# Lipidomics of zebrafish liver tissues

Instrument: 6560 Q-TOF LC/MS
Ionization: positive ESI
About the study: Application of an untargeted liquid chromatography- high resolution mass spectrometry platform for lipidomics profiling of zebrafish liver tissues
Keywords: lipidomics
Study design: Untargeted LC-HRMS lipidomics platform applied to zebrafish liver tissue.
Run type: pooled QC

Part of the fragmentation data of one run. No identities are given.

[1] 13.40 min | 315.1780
	315.1775 ... 100
	177.0872 ... 20
	212.2007 ... 8

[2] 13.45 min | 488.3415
	288.1890 ... 100
	314.3335 ... 67
	97.0261 ... 48

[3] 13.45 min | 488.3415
	470.2314 ... 100
	354.9081 ... 91
	89.0592 ... 90

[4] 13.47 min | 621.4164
	621.4150 ... 100
	525.8936 ... 56
	436.8320 ... 24
	372.1407 ... 19
	537.3044 ... 12
	613.3863 ... 9
	307.1644 ... 7
	526.5152 ... 7
	543.9199 ... 5

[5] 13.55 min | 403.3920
	91.0491 ... 100
	267.2650 ... 20
	311.3411 ... 17
	296.3285 ... 9

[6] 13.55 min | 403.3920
	221.0337 ... 100
	121.0428 ... 91
	328.3511 ... 29
	268.2679 ... 18

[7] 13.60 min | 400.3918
	89.0599 ... 100
	104.9903 ... 88
	64.9837 ... 40
	241.9195 ... 33

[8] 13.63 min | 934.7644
	388.3940 ... 100
	268.9949 ... 22
	388.3195 ... 13
	688.9472 ... 7
	803.5156 ... 6
	186.9952 ... 6
	771.1125 ... 5
	104.9928 ... 5

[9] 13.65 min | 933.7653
	388.3945 ... 100
	900.0866 ... 21
	244.9535 ... 18
	638.9881 ... 18
	933.7603 ... 13
	863.4937 ... 12
	707.7135 ... 9
	433.0062 ... 9
	672.9028 ... 6
	523.1634 ... 6
	852.5590 ... 5
	532.9535 ... 5

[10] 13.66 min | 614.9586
	228.9851 ... 100
	392.9901 ... 60
	450.9464 ... 27
	368.9508 ... 25
	474.9860 ... 24
	495.9811 ... 16
	533.3633 ... 16
	186.9919 ... 15
	451.1497 ... 13
	310.9840 ... 12
	536.9839 ... 12
	451.9474 ... 11
	268.9967 ... 11
	352.9764 ... 10
	310.9220 ... 10
	426.1364 ... 9
	415.2504 ... 8
	598.4432 ... 8
	392.9215 ... 5

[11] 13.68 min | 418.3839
	418.3829 ... 100
	254.9807 ... 26
	186.9938 ... 25
	337.0633 ... 8

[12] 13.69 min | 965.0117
	433.0031 ... 100
	515.0070 ... 56
	843.0194 ... 48
	597.0132 ... 46
	925.0193 ... 35
	186.9933 ... 34
	761.0109 ... 28
	416.4234 ... 27
	388.3928 ... 20
	417.4240 ... 19
	350.9969 ... 18
	756.1792 ... 16
	883.5942 ... 15
	821.9984 ... 10
	360.3587 ... 7
	921.9242 ... 5

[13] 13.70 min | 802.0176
	268.9990 ... 100
	433.0056 ... 56
	515.0090 ... 38
	392.9905 ... 28
	228.9845 ... 25
	186.9957 ... 17
	474.9932 ... 14
	351.0020 ... 12
	270.0045 ... 8
	597.0078 ... 8
	556.9981 ... 8
	104.9910 ... 7
	516.0110 ... 7
	679.0162 ... 6
	761.0100 ... 5

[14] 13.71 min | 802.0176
	515.0085 ... 100
	433.0056 ... 65
	268.9996 ... 53
	556.9960 ... 30
	639.0004 ... 29
	597.0127 ... 28
	761.0159 ... 26
	720.9988 ... 24
	351.0013 ... 20
	679.0162 ... 16
	474.9903 ... 16
	392.9871 ... 8
	516.0155 ... 6
	104.9909 ... 6
	434.0098 ... 6
	680.0143 ... 6
	352.0084 ... 5
	762.0210 ... 4
	559.0386 ... 4

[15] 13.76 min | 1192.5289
	515.0034 ... 100
	433.0064 ... 87
	1131.0243 ... 72
	844.0245 ... 69
	351.0030 ... 66
	556.9976 ... 65
	1049.0120 ... 65
	968.0136 ... 56
	843.0168 ... 49
	474.9885 ... 48
	268.9971 ... 45
	680.0026 ... 40
	885.0046 ... 39
	701.0000 ... 31
	1007.0366 ... 27
	1132.0110 ... 27
	1050.0109 ... 26
	803.0000 ... 24
	1110.7192 ... 22
	638.9950 ... 22
	720.9946 ... 21
	722.9978 ... 20
	679.0058 ... 20
	761.0106 ... 20
	925.0054 ... 19
	597.0124 ... 18
	392.9926 ... 17
	763.0070 ... 16
	640.0056 ... 16
	967.0148 ... 16
	599.0205 ... 15
	782.1667 ... 14
	475.7716 ... 14
	1171.0491 ... 12
	926.8514 ... 11
	1008.9901 ... 10

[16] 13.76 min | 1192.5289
	843.0178 ... 100
	597.0110 ... 86
	679.0226 ... 70
	802.9993 ... 62
	885.0115 ... 62
	515.0048 ... 51
	1111.0334 ... 46
	925.0021 ... 44
	1007.0183 ... 43
	1089.0262 ... 41
	433.0024 ... 40
	721.0111 ... 40
	761.0155 ... 37
	1173.0515 ... 32
	1110.0116 ... 30
	967.0093 ... 28
	926.0276 ... 22
	1132.5142 ... 19
	1172.4412 ... 18
	556.9914 ... 18
	1050.0206 ... 18
	351.0017 ... 17
	762.0178 ... 16
	1049.0076 ... 15
	1008.0233 ... 14
	926.2181 ... 14
	1172.9919 ... 13
	1010.0061 ... 12
	1131.0228 ... 8
	844.2441 ... 6
	844.9025 ... 5

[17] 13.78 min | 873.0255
	545.0181 ... 100
	654.9688 ... 42
	268.9979 ... 39
	433.0001 ... 37
	531.0251 ... 23
	186.9931 ... 20
	463.0130 ... 19
	596.9973 ... 18
	514.9971 ... 17
	831.9788 ... 15
	246.9438 ... 15
	696.9530 ... 14
	434.0002 ... 14
	269.9991 ... 14
	104.9932 ... 13
	299.0096 ... 13
	681.0040 ... 13
	462.9399 ... 13
	392.9188 ... 11
	820.9752 ... 11
	492.9597 ... 9
	758.9336 ... 9
	813.5728 ... 6
	594.5594 ... 5

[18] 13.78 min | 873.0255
	268.9974 ... 100
	515.0074 ... 78
	545.0192 ... 73
	654.9595 ... 31
	679.0219 ... 24
	709.0190 ... 23
	759.9357 ... 18
	791.0402 ... 17
	731.0015 ... 14
	821.2542 ... 11
	709.1645 ... 10
	656.9728 ... 9
	843.0237 ... 7

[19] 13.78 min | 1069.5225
	433.0030 ... 100
	515.0038 ... 93
	597.0116 ... 46
	638.9959 ... 39
	268.9961 ... 38
	474.9933 ... 36
	556.9957 ... 35
	721.0005 ... 34
	679.0062 ... 33
	802.9943 ... 32
	228.9796 ... 30
	392.9892 ... 29
	722.0082 ... 21
	886.0038 ... 21
	925.0136 ... 20
	967.0068 ... 20
	350.9972 ... 19
	762.9838 ... 19
	475.9933 ... 18
	1007.0160 ... 16
	885.0103 ... 15
	970.0128 ... 14
	1051.0159 ... 14
	761.0100 ... 14
	270.0000 ... 13
	433.3986 ... 13
	1049.0054 ... 11
	804.9694 ... 11
	434.4270 ... 10
	762.0165 ... 10
	522.5927 ... 10
	855.4012 ... 9
	844.0026 ... 9
	270.2520 ... 8
	640.9667 ... 8
	804.0029 ... 6

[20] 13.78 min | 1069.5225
	515.0045 ... 100
	1007.0076 ... 61
	433.0021 ... 48
	843.0164 ... 46
	925.0220 ... 46
	761.0104 ... 32
	517.0165 ... 17
	1009.0182 ... 16
	1048.9954 ... 15
	597.0022 ... 14
	721.0004 ... 14
	741.1563 ... 13
	884.9946 ... 13
	360.3632 ... 12
	269.9999 ... 12
	886.0104 ... 11
	967.0150 ... 11
	887.0442 ... 9
	1034.5818 ... 9
	554.9897 ... 9
	804.0069 ... 8
	988.2346 ... 7
	927.0314 ... 7
	1058.9880 ... 7
	388.3915 ... 6
	434.0070 ... 5
	1009.9160 ... 5
	268.9977 ... 5
	723.0062 ... 5
	967.9969 ... 5
	516.2214 ... 5
	1008.0089 ... 4

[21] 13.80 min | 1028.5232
	515.0067 ... 100
	433.0042 ... 70
	268.9989 ... 67
	474.9955 ... 40
	761.0196 ... 36
	843.0226 ... 34
	638.9981 ... 32
	721.0047 ... 27
	104.9920 ... 27
	556.9957 ... 26
	392.9886 ... 20
	434.0068 ... 17
	987.2492 ... 16
	597.0142 ... 16
	598.0082 ... 15
	967.0034 ... 15
	885.0125 ... 13
	722.0109 ... 12
	925.0731 ... 10
	782.1709 ... 10
	516.0122 ... 8
	679.7919 ... 8
	388.3997 ... 8
	925.0312 ... 7
	763.0154 ... 7
	514.9467 ... 7
	389.3934 ... 6
	845.9856 ... 6
	701.5508 ... 6
	679.6284 ... 5
	679.0089 ... 5
	598.0361 ... 4
	845.0164 ... 4
	270.0021 ... 4

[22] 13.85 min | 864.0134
	268.9992 ... 100
	515.0057 ... 60
	433.0020 ... 56
	556.9979 ... 55
	392.9877 ... 41
	228.9840 ... 30
	352.0054 ... 21
	720.9951 ... 16
	474.9929 ... 16
	761.0119 ... 13
	104.9904 ... 13
	803.0021 ... 11
	517.0055 ... 11
	638.9948 ... 11
	350.9978 ... 10
	434.0005 ... 9
	721.9937 ... 8
	679.0153 ... 8
	748.2195 ... 7
	393.9942 ... 7
	410.9339 ... 6
	186.9957 ... 6
	270.0027 ... 5
	517.0442 ... 5
	475.9946 ... 4

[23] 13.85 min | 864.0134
	433.0013 ... 100
	515.0066 ... 82
	639.0015 ... 58
	720.9992 ... 58
	268.9985 ... 54
	556.9981 ... 50
	679.0132 ... 40
	392.9915 ... 40
	474.9980 ... 37
	722.0073 ... 28
	843.0221 ... 24
	761.0102 ... 20
	597.0120 ... 19
	843.0563 ... 19
	802.9998 ... 18
	680.0055 ... 15
	186.9973 ... 11
	781.5450 ... 10
	516.0102 ... 8
	393.9888 ... 6
	228.9855 ... 6
	352.0069 ... 5
	763.0223 ... 5
	104.9930 ... 5
	782.0411 ... 5
	433.7838 ... 4
	743.0813 ... 4

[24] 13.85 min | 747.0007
	268.9973 ... 100
	500.9918 ... 19
	104.9895 ... 18
	350.9968 ... 8
	619.9496 ... 6
	433.0019 ... 5

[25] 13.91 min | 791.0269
	268.9977 ... 100
	545.0215 ... 23
	299.0098 ... 19
	709.0831 ... 14
	515.0104 ... 14
	433.0085 ... 13
	627.0168 ... 12
	463.0108 ... 12
	738.9584 ... 11
	186.9963 ... 10
	462.9356 ... 10
	546.0616 ... 9
	697.9737 ... 8
	731.0168 ... 8
	270.0009 ... 7
	638.9975 ... 7
	574.9702 ... 7
	628.0192 ... 6

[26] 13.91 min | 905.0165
	268.9990 ... 100
	433.0062 ... 64
	474.9925 ... 60
	556.9962 ... 56
	515.0098 ... 55
	392.9903 ... 50
	228.9812 ... 43
	638.9973 ... 39
	721.0005 ... 26
	558.0032 ... 23
	802.9971 ... 21
	435.9761 ... 21
	350.1966 ... 15
	761.0289 ... 13
	351.2516 ... 12
	499.5773 ... 12
	597.0106 ... 11
	388.4005 ... 10
	350.9987 ... 10
	885.0202 ... 9
	592.9956 ... 9
	104.9899 ... 8
	679.0125 ... 7
	802.5236 ... 7
	762.8845 ... 5
	434.0023 ... 5

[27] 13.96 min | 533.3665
	533.3671 ... 100
	186.9966 ... 24
	64.9761 ... 23
	202.9707 ... 23
	292.9578 ... 18
	104.9909 ... 16
	310.9131 ... 16
	228.9838 ... 16
	146.9120 ... 15
	144.9636 ... 10

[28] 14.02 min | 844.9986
	434.9758 ... 100
	352.9761 ... 71
	517.0109 ... 59
	516.9794 ... 53
	598.9841 ... 35
	433.0071 ... 33
	228.9820 ... 33
	268.9981 ... 26
	680.9824 ... 20
	392.9903 ... 19
	515.0085 ... 14
	434.0015 ... 13
	801.9058 ... 13
	541.9856 ... 13
	556.9998 ... 12
	202.9660 ... 10
	479.0020 ... 8
	270.0035 ... 7
	656.9304 ... 7
	362.2924 ... 6
	763.3041 ... 6
	410.9401 ... 6
	188.9674 ... 4
	720.9885 ... 4
	762.9774 ... 4

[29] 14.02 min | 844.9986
	680.9850 ... 100
	598.9844 ... 54
	434.9778 ... 32
	433.0092 ... 31
	786.5897 ... 30
	516.9742 ... 28
	762.9971 ... 27
	435.9881 ... 26
	763.9873 ... 25
	723.9766 ... 25
	515.0145 ... 20
	711.1962 ... 18
	228.9840 ... 17
	104.9903 ... 16
	351.0042 ... 16
	681.9875 ... 15
	777.0132 ... 14
	599.9301 ... 13
	518.0031 ... 11
	186.9975 ... 10
	663.9694 ... 10
	64.9735 ... 10
	434.0014 ... 9
	268.9994 ... 7
	729.4053 ... 6
	639.0088 ... 6
	681.6227 ... 6
	475.9985 ... 6
	516.0088 ... 5
	271.0787 ... 5
	640.0063 ... 5
	679.0120 ... 5
